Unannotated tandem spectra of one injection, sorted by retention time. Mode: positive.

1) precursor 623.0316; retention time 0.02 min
masses = { 623.031, 540.006, 477.988, 558.015, 455.989, 475.994, 393.972, 413.976, 415.974, 541.009, 331.953, 351.963, 457.976, 289.943, 373.965, 329.957, 416.963, 287.948, 333.944, 269.938, 494.002, 291.941 };
heights = { 999, 985, 380, 326, 226, 225, 203, 137, 131, 106, 103, 93, 59, 58, 53, 51, 50, 47, 45, 44, 44, 41 };

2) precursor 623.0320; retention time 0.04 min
masses = { 623.032, 540.006, 558.015, 477.987, 393.969, 475.995, 455.987, 331.953, 413.977, 415.974, 541.011, 351.962, 289.945, 457.984, 290.927, 373.968, 353.960, 291.938, 329.960, 478.981, 349.964, 333.948 };
heights = { 999, 996, 366, 357, 239, 234, 193, 157, 156, 144, 142, 87, 69, 64, 59, 52, 51, 51, 50, 50, 48, 47 };

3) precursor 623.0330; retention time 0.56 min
masses = { 623.031, 540.005, 477.989, 558.013, 393.969, 475.990, 455.986, 415.973, 413.973, 331.951, 541.007, 351.960, 289.939, 457.982, 478.991, 333.950, 125.988, 311.949, 395.966, 494.001, 373.962, 287.949 };
heights = { 999, 996, 485, 329, 235, 234, 222, 172, 163, 135, 121, 95, 79, 74, 67, 61, 56, 55, 53, 52, 48, 46 };

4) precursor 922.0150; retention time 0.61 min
masses = { 922.015, 104.104, 790.002, 677.980, 599.143, 301.132, 422.238, 134.019, 598.012 };
heights = { 999, 56, 55, 34, 33, 27, 27, 26, 26 };

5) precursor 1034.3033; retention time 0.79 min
masses = { 413.262, 414.267, 415.281, 301.138, 413.173, 414.191, 290.110, 643.997, 404.160, 135.009, 574.178 };
heights = { 999, 338, 137, 129, 94, 62, 59, 53, 51, 46, 46 };

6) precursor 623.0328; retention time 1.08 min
masses = { 540.007, 623.031, 477.988, 558.018, 393.968, 475.993, 455.986, 415.975, 413.976, 541.009, 351.958, 331.955, 457.983, 289.942, 373.966, 478.987, 329.959, 333.948, 395.962, 269.940, 125.992, 290.926 };
heights = { 999, 985, 410, 346, 260, 256, 225, 175, 165, 138, 105, 97, 78, 69, 68, 61, 58, 57, 53, 53, 52, 50 };

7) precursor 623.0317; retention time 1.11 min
masses = { 540.005, 623.031, 477.986, 558.020, 475.993, 393.968, 455.987, 415.973, 413.977, 331.954, 351.961, 541.011, 289.941, 478.992, 457.981, 269.936, 125.991, 353.955, 333.950, 395.965, 287.945, 291.937 };
heights = { 999, 840, 379, 313, 240, 221, 204, 164, 147, 118, 107, 102, 86, 72, 60, 56, 55, 53, 53, 52, 50, 47 };

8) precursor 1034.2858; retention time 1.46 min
masses = { 413.267, 414.275, 301.142, 644.019, 414.163, 515.446, 245.002, 324.896, 413.166, 152.075, 366.030 };
heights = { 999, 272, 205, 84, 47, 47, 45, 44, 44, 41, 41 };

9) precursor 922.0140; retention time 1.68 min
masses = { 922.011, 790.008, 789.974, 677.972, 617.590, 289.200, 904.114, 301.147, 565.984 };
heights = { 999, 58, 42, 36, 30, 29, 28, 25, 25 };

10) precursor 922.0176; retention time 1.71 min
masses = { 922.017, 790.016, 301.152, 247.087, 677.988, 750.020 };
heights = { 999, 48, 37, 30, 30, 28 };

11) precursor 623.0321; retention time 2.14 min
masses = { 540.006, 623.033, 477.989, 558.016, 393.971, 475.992, 455.990, 413.975, 415.970, 331.951, 541.007, 351.960, 289.941, 457.978, 478.988, 291.936, 416.957, 373.956, 353.957, 349.965, 311.952, 274.931 };
heights = { 999, 893, 429, 312, 243, 239, 188, 176, 172, 110, 104, 97, 75, 66, 56, 52, 51, 50, 49, 45, 44, 42 };

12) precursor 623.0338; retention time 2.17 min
masses = { 540.006, 623.030, 477.990, 558.017, 393.973, 475.994, 455.986, 413.977, 415.974, 331.954, 541.012, 289.944, 351.958, 353.955, 457.982, 290.928, 373.961, 478.989, 125.990, 291.937, 269.938, 329.956 };
heights = { 999, 878, 397, 354, 251, 232, 180, 150, 135, 125, 102, 83, 79, 58, 56, 55, 54, 51, 50, 46, 42, 37 };

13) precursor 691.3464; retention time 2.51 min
masses = { 301.071, 413.265, 301.142, 414.266, 302.068, 503.080, 300.995, 303.070, 189.005, 621.970, 509.065, 226.023, 655.953, 302.150, 511.042, 415.265, 631.001, 329.088, 185.128, 304.058, 289.062 };
heights = { 999, 500, 128, 118, 100, 85, 51, 46, 41, 40, 35, 33, 33, 32, 31, 30, 30, 29, 28, 28, 27 };

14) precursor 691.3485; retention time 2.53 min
masses = { 301.072, 413.264, 302.078, 414.267, 301.143, 303.071, 300.997, 414.237, 189.016, 302.018, 302.145, 503.060, 226.024, 414.205, 149.015, 281.055, 185.110, 374.071, 503.006, 304.079, 410.157, 462.078 };
heights = { 999, 399, 160, 149, 102, 66, 62, 58, 55, 44, 38, 37, 34, 32, 30, 27, 26, 26, 25, 25, 25, 25 };

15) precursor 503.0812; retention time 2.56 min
masses = { 503.082, 362.099, 301.067, 363.110, 169.989, 485.078, 206.116, 487.109, 156.102, 371.020, 362.049, 356.048, 361.086, 193.111, 129.043, 104.106, 334.037, 202.085, 255.090 };
heights = { 999, 345, 112, 89, 82, 75, 74, 68, 59, 55, 54, 53, 52, 52, 51, 49, 49, 48, 47 };

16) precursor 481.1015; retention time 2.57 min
masses = { 374.093, 356.077, 375.097, 346.102, 481.098, 376.092, 392.104, 148.007, 374.024, 215.107, 340.113, 328.091, 392.070, 373.101, 348.112, 328.056, 232.129, 184.069, 357.094, 397.142, 300.079, 282.002 };
heights = { 999, 251, 199, 124, 100, 93, 77, 76, 67, 61, 42, 37, 35, 34, 34, 30, 30, 26, 23, 23, 22, 21 };

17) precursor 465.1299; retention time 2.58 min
masses = { 148.004, 340.121, 340.090, 215.101, 147.111, 359.128, 312.128, 214.126, 150.004, 340.055, 232.125, 360.112, 342.136, 149.027, 184.067, 134.102, 301.067, 233.121, 341.121, 375.061, 433.158, 354.046 };
heights = { 999, 513, 185, 138, 133, 106, 105, 97, 82, 76, 75, 69, 67, 67, 59, 57, 57, 56, 56, 55, 52, 52 };

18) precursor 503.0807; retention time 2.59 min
masses = { 503.078, 362.101, 421.110, 360.048, 391.060, 176.102, 403.044, 487.136, 169.074, 199.084, 424.142, 355.094 };
heights = { 999, 451, 61, 60, 59, 58, 57, 57, 56, 56, 56, 55 };

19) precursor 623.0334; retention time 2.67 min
masses = { 623.030, 540.006, 477.989, 558.015, 393.969, 475.994, 455.986, 415.970, 413.974, 541.008, 351.962, 331.952, 289.943, 478.987, 269.939, 457.986, 373.971, 287.946, 353.951, 416.958, 559.019, 395.969 };
heights = { 999, 947, 368, 319, 222, 201, 180, 149, 138, 120, 106, 92, 65, 55, 54, 53, 51, 43, 43, 42, 41, 41 };

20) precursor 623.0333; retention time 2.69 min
masses = { 540.006, 623.032, 477.990, 558.018, 475.992, 393.971, 455.987, 413.976, 541.008, 331.951, 415.974, 351.960, 289.942, 290.929, 478.983, 291.940, 457.982, 353.953, 125.991, 333.949, 395.967, 309.951 };
heights = { 999, 918, 406, 377, 274, 226, 224, 171, 158, 145, 135, 128, 85, 65, 65, 64, 59, 52, 48, 48, 47, 44 };

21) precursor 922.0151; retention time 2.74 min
masses = { 922.016, 301.072, 503.079, 413.270, 622.004, 301.132, 303.048, 292.902, 172.072, 550.108 };
heights = { 999, 162, 53, 36, 33, 32, 30, 29, 28, 27 };

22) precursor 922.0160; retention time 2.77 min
masses = { 922.013, 301.069, 302.082, 489.136, 505.099, 399.137, 229.080, 303.057, 335.253, 506.095, 363.063, 565.724, 696.087, 565.960 };
heights = { 999, 71, 45, 40, 31, 30, 27, 26, 26, 26, 25, 24, 24, 23 };

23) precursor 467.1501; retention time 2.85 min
masses = { 234.145, 148.001, 342.128, 361.134, 235.145, 302.135, 343.140, 361.097, 234.079, 294.059, 278.157, 241.083, 350.101, 149.012, 451.107, 103.040, 148.976, 300.090, 340.141, 450.129, 383.123, 197.062 };
heights = { 999, 756, 561, 232, 151, 107, 105, 105, 93, 93, 81, 77, 75, 70, 70, 68, 67, 65, 65, 63, 62, 60 };

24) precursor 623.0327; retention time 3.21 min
masses = { 540.006, 623.029, 477.989, 558.016, 393.970, 455.989, 475.992, 415.971, 331.953, 413.981, 351.956, 541.012, 289.937, 478.987, 457.983, 291.938, 559.017, 287.948, 353.952, 333.949, 290.935, 395.963 };
heights = { 999, 906, 416, 332, 238, 227, 203, 170, 164, 156, 105, 94, 80, 68, 60, 54, 52, 52, 48, 45, 43, 42 };

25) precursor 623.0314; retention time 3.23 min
masses = { 623.032, 540.007, 477.990, 558.020, 475.993, 455.986, 393.970, 541.011, 415.973, 413.975, 351.956, 331.952, 353.954, 289.944, 287.945, 457.984, 478.988, 329.955, 269.933, 373.964, 333.948, 559.024 };
heights = { 999, 992, 452, 431, 279, 276, 260, 159, 153, 137, 113, 109, 83, 73, 66, 63, 60, 56, 55, 52, 50, 50 };

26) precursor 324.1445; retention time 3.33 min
masses = { 126.022, 278.138, 135.115, 153.123, 107.085, 233.036, 260.131, 152.067, 109.096, 280.131, 163.110, 152.142, 184.080, 108.016, 128.033, 95.084, 97.064, 127.023, 279.147, 270.120, 154.130, 148.038 };
heights = { 999, 450, 289, 276, 120, 63, 56, 50, 50, 43, 42, 40, 37, 35, 35, 34, 33, 33, 32, 31, 31, 29 };

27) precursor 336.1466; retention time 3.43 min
masses = { 255.066, 147.118, 199.078, 256.066, 193.119, 119.085, 137.023, 97.068, 182.122, 105.060, 227.075, 255.017, 185.065, 126.030, 119.050, 228.076, 154.070, 149.097, 219.063, 199.038, 168.043, 312.120 };
heights = { 999, 195, 142, 130, 59, 45, 45, 42, 42, 41, 41, 41, 39, 38, 35, 34, 34, 34, 33, 31, 30, 30 };

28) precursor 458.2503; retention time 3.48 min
masses = { 184.072, 104.107, 418.154, 426.219, 400.139, 394.198, 185.078, 243.155, 408.209, 165.086, 427.223, 258.110, 419.158, 124.999, 211.139, 416.111, 244.168, 186.079, 163.015, 120.086, 259.114, 105.109 };
heights = { 999, 201, 189, 102, 59, 49, 41, 41, 41, 40, 39, 33, 32, 31, 30, 26, 25, 24, 23, 19, 19, 18 };

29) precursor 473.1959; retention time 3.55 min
masses = { 330.173, 126.021, 194.190, 240.195, 348.188, 331.175, 302.181, 266.210, 138.126, 284.224, 108.013, 184.073, 177.159, 109.099, 303.169, 241.200, 223.167, 195.175, 127.018, 385.109, 135.112, 195.193 };
heights = { 999, 441, 416, 311, 310, 193, 150, 142, 101, 87, 80, 77, 75, 67, 59, 58, 57, 48, 48, 46, 46, 46 };

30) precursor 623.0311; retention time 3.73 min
masses = { 540.006, 623.034, 477.990, 558.018, 475.996, 393.968, 455.986, 413.977, 415.973, 331.950, 541.011, 351.959, 457.987, 289.943, 478.992, 559.015, 290.930, 416.959, 291.944, 329.956, 349.956, 311.944 };
heights = { 999, 943, 455, 307, 247, 243, 210, 162, 134, 125, 112, 85, 80, 74, 59, 52, 47, 47, 47, 46, 45, 44 };

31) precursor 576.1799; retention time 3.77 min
masses = { 400.145, 382.136, 401.144, 126.021, 402.145, 184.074, 423.155, 383.133, 384.139, 337.251, 227.141, 211.144, 405.198, 418.162, 201.166, 353.260, 105.071, 175.147, 197.135, 228.180, 262.166, 317.224 };
heights = { 999, 499, 121, 92, 82, 71, 67, 65, 59, 41, 39, 39, 36, 33, 33, 33, 32, 32, 32, 30, 30, 30 };

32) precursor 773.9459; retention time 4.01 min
masses = { 462.265, 480.276, 463.269, 498.286, 337.250, 481.280, 516.297, 464.266, 499.290, 338.255, 482.277, 517.301, 319.239, 500.287, 465.267, 126.022, 227.142, 518.298, 208.064 };
heights = { 999, 420, 295, 292, 155, 121, 113, 89, 88, 41, 40, 32, 29, 26, 18, 15, 14, 13, 11 };

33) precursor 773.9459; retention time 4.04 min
masses = { 462.265, 480.276, 463.269, 498.286, 337.251, 481.279, 516.297, 464.267, 499.289, 338.254, 482.277, 517.300, 500.288, 319.240, 465.268, 126.021, 227.144, 518.302, 208.063 };
heights = { 999, 429, 295, 282, 150, 131, 114, 84, 84, 38, 37, 31, 27, 27, 18, 14, 13, 11, 11 };

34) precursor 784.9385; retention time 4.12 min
masses = { 538.280, 462.267, 480.276, 539.281, 498.288, 463.270, 520.273, 337.254, 540.281, 502.259, 481.282, 413.266, 516.298, 521.271, 464.264, 499.292, 482.285, 503.259, 395.253, 338.254, 484.246, 319.237 };
heights = { 999, 799, 328, 292, 243, 231, 220, 130, 104, 101, 98, 80, 68, 65, 58, 57, 43, 41, 36, 35, 33, 26 };

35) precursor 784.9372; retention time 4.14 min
masses = { 538.282, 462.267, 480.277, 539.286, 463.268, 520.269, 498.286, 337.250, 481.280, 502.254, 540.277, 499.295, 464.273, 413.264, 516.301, 521.274, 395.252, 503.266, 338.256, 484.251, 319.241, 541.289 };
heights = { 999, 912, 360, 302, 242, 230, 219, 186, 106, 93, 92, 87, 84, 79, 61, 60, 47, 44, 43, 36, 36, 31 };

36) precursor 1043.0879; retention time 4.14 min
masses = { 538.279, 480.276, 498.289, 462.265, 1031.598, 516.298, 539.281, 1032.599, 499.294, 463.271, 481.280, 1033.603, 517.301, 540.285, 500.291, 520.270, 464.268, 482.286, 1034.618, 462.182, 518.308, 337.251 };
heights = { 999, 580, 576, 555, 405, 399, 285, 284, 223, 184, 149, 115, 111, 107, 74, 69, 52, 51, 50, 49, 34, 32 };

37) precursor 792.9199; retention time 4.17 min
masses = { 462.267, 480.276, 463.267, 337.252, 498.286, 538.279, 500.211, 481.281, 464.266, 554.246, 499.292, 539.281, 516.300, 520.268, 338.244, 209.134, 560.266, 501.204, 463.195, 227.148, 518.226, 319.234 };
heights = { 999, 348, 291, 178, 162, 150, 114, 100, 85, 70, 67, 63, 57, 53, 35, 35, 35, 34, 32, 32, 28, 27 };

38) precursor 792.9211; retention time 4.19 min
masses = { 462.267, 480.275, 463.269, 337.248, 538.277, 498.287, 500.205, 481.282, 539.285, 554.252, 464.272, 516.295, 518.223, 499.292, 560.265, 338.265, 520.275, 413.264, 338.239, 555.243, 501.212, 561.250 };
heights = { 999, 290, 290, 234, 221, 159, 112, 95, 83, 82, 81, 77, 60, 57, 51, 45, 45, 42, 35, 30, 30, 30 };

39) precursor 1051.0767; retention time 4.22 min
masses = { 538.281, 462.266, 498.286, 480.279, 516.299, 539.287, 463.270, 1031.588, 481.281, 499.286, 517.300, 1032.595, 464.272, 540.283, 337.251, 1033.599, 1033.546, 1034.538, 560.260, 518.305, 520.271, 500.290 };
heights = { 999, 707, 572, 516, 355, 243, 232, 212, 200, 200, 139, 124, 73, 65, 64, 64, 62, 60, 58, 56, 49, 47 };

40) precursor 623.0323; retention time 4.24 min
masses = { 540.006, 623.033, 477.990, 558.017, 475.995, 393.969, 455.988, 413.976, 541.008, 415.972, 331.954, 351.959, 289.943, 457.984, 478.985, 353.955, 287.948, 269.938, 559.019, 329.958, 373.963, 290.929 };
heights = { 999, 964, 395, 326, 228, 211, 196, 138, 127, 116, 112, 86, 76, 69, 56, 51, 50, 49, 47, 44, 44, 44 };

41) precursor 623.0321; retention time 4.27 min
masses = { 540.005, 623.033, 477.990, 558.018, 393.970, 475.992, 455.987, 413.976, 415.974, 331.951, 541.005, 351.962, 457.983, 289.939, 353.955, 478.989, 373.965, 291.938, 287.949, 125.992, 333.950, 329.959 };
heights = { 999, 895, 431, 352, 229, 228, 206, 148, 140, 135, 117, 98, 68, 66, 60, 55, 49, 49, 45, 44, 41, 41 };

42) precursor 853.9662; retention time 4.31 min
masses = { 462.265, 464.278, 480.277, 463.269, 498.286, 482.292, 516.301, 337.252, 481.277, 465.282, 499.290, 500.297, 466.281, 517.301, 338.257, 483.293, 501.309, 640.321, 319.242, 518.299, 227.143, 126.019 };
heights = { 999, 506, 446, 321, 316, 166, 156, 152, 148, 145, 86, 84, 46, 43, 43, 32, 25, 20, 20, 16, 14, 14 };

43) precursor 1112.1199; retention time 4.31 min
masses = { 498.286, 480.276, 516.301, 462.269, 464.276, 1031.592, 482.288, 463.270, 517.300, 481.284, 1032.600, 499.294, 500.292, 480.202, 1015.602, 465.282, 501.303, 1033.585, 483.289, 640.319, 1034.615, 518.297 };
heights = { 999, 675, 607, 588, 330, 309, 236, 211, 204, 202, 197, 185, 184, 125, 124, 123, 89, 77, 76, 57, 42, 42 };

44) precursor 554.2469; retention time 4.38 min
masses = { 554.246, 184.073, 536.228, 537.244, 518.209, 536.164, 500.201, 484.258, 148.007, 502.260, 519.229, 104.102, 126.019, 294.139, 337.242, 185.076, 413.274, 538.247, 552.241, 536.313, 206.122, 501.219 };
heights = { 999, 163, 116, 40, 37, 31, 26, 25, 22, 21, 20, 19, 14, 13, 13, 12, 12, 11, 11, 11, 10, 9 };

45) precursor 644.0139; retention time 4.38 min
masses = { 554.248, 644.014, 413.267, 555.251, 415.320, 397.299, 184.075, 464.287, 412.290, 415.291, 554.143, 433.338, 556.238, 462.259, 379.289, 572.253, 502.258, 201.165, 411.275, 382.214, 307.153, 340.276 };
heights = { 999, 296, 243, 203, 195, 174, 173, 143, 134, 125, 125, 116, 113, 87, 84, 83, 81, 81, 79, 76, 75, 75 };

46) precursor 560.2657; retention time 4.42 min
masses = { 560.266, 126.022, 524.250, 554.256, 522.221, 184.076, 558.236, 377.231, 436.306, 144.106, 337.245, 159.114, 506.239, 381.284, 239.175, 504.210, 397.136, 555.249, 177.128, 299.013, 215.185, 123.125 };
heights = { 999, 67, 67, 61, 48, 42, 37, 35, 32, 31, 30, 30, 29, 28, 27, 27, 26, 25, 25, 25, 24, 23 };

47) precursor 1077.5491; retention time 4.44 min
masses = { 462.264, 560.264, 480.280, 463.274, 561.272, 498.296, 498.270, 538.288, 481.290, 464.272, 560.198, 337.259, 499.284, 462.196, 516.298, 562.261, 482.274, 554.248, 554.221, 564.276, 338.253, 509.237 };
heights = { 999, 982, 652, 318, 285, 281, 253, 248, 242, 229, 220, 212, 202, 189, 139, 113, 102, 97, 89, 89, 86, 86 };

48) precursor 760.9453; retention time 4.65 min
masses = { 464.282, 522.286, 465.285, 184.074, 504.275, 486.266, 482.295, 523.286, 466.280, 487.266, 524.282, 462.265, 505.275, 483.299, 506.273, 148.003, 339.260, 500.299, 488.265, 201.164, 463.270, 480.285 };
heights = { 999, 515, 300, 284, 268, 250, 144, 127, 89, 76, 50, 48, 46, 39, 34, 34, 33, 32, 26, 26, 25, 23 };

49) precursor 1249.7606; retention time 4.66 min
masses = { 464.280, 482.293, 999.608, 500.303, 1000.612, 465.285, 483.298, 501.307, 1001.606, 466.283, 484.297, 1002.621, 981.583, 1002.593, 982.608, 502.302, 467.292, 484.210, 483.215, 485.287, 1003.595, 981.510 };
heights = { 999, 744, 487, 420, 323, 304, 183, 126, 124, 90, 64, 62, 54, 52, 38, 35, 29, 24, 24, 24, 21, 17 };

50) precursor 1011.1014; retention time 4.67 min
masses = { 464.282, 522.284, 482.293, 465.286, 523.287, 462.265, 498.289, 500.305, 480.278, 483.298, 466.278, 504.272, 516.300, 999.605, 524.291, 1000.612, 464.181, 484.297, 501.314, 481.288, 499.296, 486.260 };
heights = { 999, 847, 392, 277, 186, 179, 150, 140, 139, 136, 102, 85, 85, 76, 64, 52, 42, 38, 32, 32, 30, 29 };

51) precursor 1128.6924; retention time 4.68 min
masses = { 417.334, 399.324, 464.283, 418.336, 381.314, 453.357, 400.326, 465.285, 575.357, 435.345, 482.289, 557.350, 593.368, 466.283, 454.359, 576.362, 382.314, 500.306, 436.351, 419.343, 401.319, 483.301 };
heights = { 999, 721, 663, 310, 280, 227, 211, 209, 194, 179, 169, 84, 75, 68, 66, 61, 59, 58, 55, 51, 45, 43 };

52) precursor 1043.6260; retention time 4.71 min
masses = { 490.297, 508.310, 491.301, 509.311, 526.319, 464.282, 492.296, 544.272, 566.311, 544.330, 510.310, 527.322, 522.285, 465.287, 365.284, 545.338, 545.267, 588.292, 126.020, 508.183, 528.321, 493.296 };
heights = { 999, 633, 320, 193, 171, 150, 92, 73, 58, 55, 55, 53, 43, 31, 24, 22, 22, 22, 21, 21, 19, 18 };

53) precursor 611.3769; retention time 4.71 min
masses = { 381.313, 382.317, 184.073, 399.310, 557.347, 363.301, 255.207, 381.256, 253.190, 383.285, 383.309, 213.163, 185.133, 273.222, 227.184, 558.344, 311.232, 299.236, 241.190, 433.298, 538.248, 413.245 };
heights = { 999, 402, 355, 236, 200, 162, 128, 122, 118, 117, 101, 99, 95, 87, 86, 85, 82, 78, 78, 67, 67, 64 };

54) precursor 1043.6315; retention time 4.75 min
masses = { 490.297, 508.308, 491.308, 544.269, 464.287, 509.312, 526.319, 492.291, 545.270, 545.233, 527.316, 566.315, 465.291, 522.271, 588.281, 508.213, 544.337, 509.259, 510.306, 527.286, 491.194, 462.262 };
heights = { 999, 592, 294, 288, 159, 149, 136, 108, 90, 64, 64, 59, 56, 51, 50, 48, 47, 47, 47, 46, 45, 43 };

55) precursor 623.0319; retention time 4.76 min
masses = { 540.005, 623.032, 477.989, 558.017, 475.992, 393.968, 455.987, 415.971, 541.008, 413.974, 331.954, 478.986, 351.961, 269.937, 457.983, 289.943, 353.955, 287.947, 204.974, 373.965, 333.949, 291.941 };
heights = { 999, 916, 413, 334, 230, 224, 180, 172, 136, 131, 97, 76, 71, 69, 64, 62, 58, 53, 48, 46, 42, 42 };

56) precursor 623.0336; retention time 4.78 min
masses = { 540.007, 623.033, 477.988, 558.013, 393.972, 475.994, 455.988, 413.976, 331.957, 415.972, 541.010, 351.961, 289.945, 457.979, 333.949, 311.948, 478.988, 559.013, 287.947, 290.929, 353.955, 125.991 };
heights = { 999, 937, 397, 336, 238, 238, 193, 163, 137, 131, 113, 93, 71, 65, 65, 56, 55, 52, 51, 47, 47, 40 };

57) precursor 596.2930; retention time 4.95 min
masses = { 596.294, 594.278, 578.272, 579.287, 184.071, 560.263, 576.279, 126.021, 381.308, 594.183, 355.248, 350.285, 145.097, 580.268, 349.295, 578.184, 269.167, 558.251, 366.301, 406.278, 561.276, 215.182 };
heights = { 999, 128, 108, 48, 30, 30, 29, 29, 28, 26, 18, 18, 17, 16, 15, 14, 13, 13, 12, 12, 12, 12 };

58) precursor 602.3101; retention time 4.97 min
masses = { 602.311, 600.294, 184.074, 600.212, 147.116, 226.173, 501.128, 564.247, 234.064, 287.126, 582.257, 148.006, 596.248, 166.050, 104.106, 313.136, 548.265, 375.284, 373.264, 577.293, 599.274, 564.285 };
heights = { 999, 310, 64, 58, 29, 27, 27, 26, 25, 25, 22, 21, 21, 21, 21, 20, 20, 20, 20, 19, 19, 19 };

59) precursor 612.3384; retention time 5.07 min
masses = { 126.022, 418.295, 293.282, 419.301, 275.270, 128.016, 163.147, 383.328, 149.130, 436.307, 141.015, 184.070, 399.325, 97.103, 123.117, 294.286, 205.195, 420.289, 191.179, 401.340, 222.082, 384.329 };
heights = { 999, 245, 104, 83, 62, 48, 40, 38, 37, 37, 37, 37, 34, 34, 31, 27, 26, 26, 25, 24, 24, 23 };

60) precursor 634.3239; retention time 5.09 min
masses = { 148.003, 458.291, 459.293, 440.275, 509.305, 457.327, 150.001, 184.076, 460.291, 457.278, 333.285, 332.294, 199.023, 149.002, 441.281, 455.299, 476.289, 147.953, 144.066, 189.132, 455.336, 631.352 };
heights = { 999, 333, 148, 80, 77, 71, 52, 49, 46, 44, 39, 38, 37, 35, 29, 23, 18, 18, 15, 15, 15, 13 };

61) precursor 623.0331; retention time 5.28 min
masses = { 540.006, 623.033, 477.991, 558.018, 393.969, 475.995, 415.971, 455.990, 413.977, 331.954, 541.007, 351.959, 289.943, 184.073, 457.981, 477.001, 287.948, 478.988, 311.947, 245.936, 395.970, 329.953 };
heights = { 999, 927, 409, 342, 309, 261, 188, 185, 175, 165, 114, 94, 80, 76, 67, 59, 57, 56, 55, 52, 52, 52 };

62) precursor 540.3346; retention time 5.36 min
masses = { 184.072, 201.162, 379.296, 504.310, 148.000, 215.178, 323.278, 380.308, 189.165, 135.117, 253.196, 255.207, 199.147, 161.130, 351.304, 213.163, 173.135, 147.118, 159.118, 241.191, 217.151, 175.148 };
heights = { 999, 505, 402, 362, 203, 185, 184, 155, 146, 146, 127, 127, 123, 122, 122, 121, 116, 111, 108, 106, 103, 103 };

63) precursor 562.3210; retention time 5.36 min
masses = { 526.297, 184.074, 505.301, 506.302, 527.297, 148.005, 145.099, 560.260, 104.105, 507.300, 528.275, 528.305, 501.268, 147.115, 560.211, 255.215, 544.308, 241.191, 380.305, 227.184, 215.180, 213.164 };
heights = { 999, 825, 382, 356, 328, 257, 256, 220, 202, 198, 137, 134, 124, 122, 121, 120, 111, 105, 95, 91, 89, 88 };

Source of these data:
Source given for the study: animalia
MS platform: maXis
Preparation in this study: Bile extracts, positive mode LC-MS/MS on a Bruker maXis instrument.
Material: bile
Method: positive mode LC-MS/MS, maXis
Data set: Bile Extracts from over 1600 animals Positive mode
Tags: Bile Acids, Animals, Bile Salts
Repository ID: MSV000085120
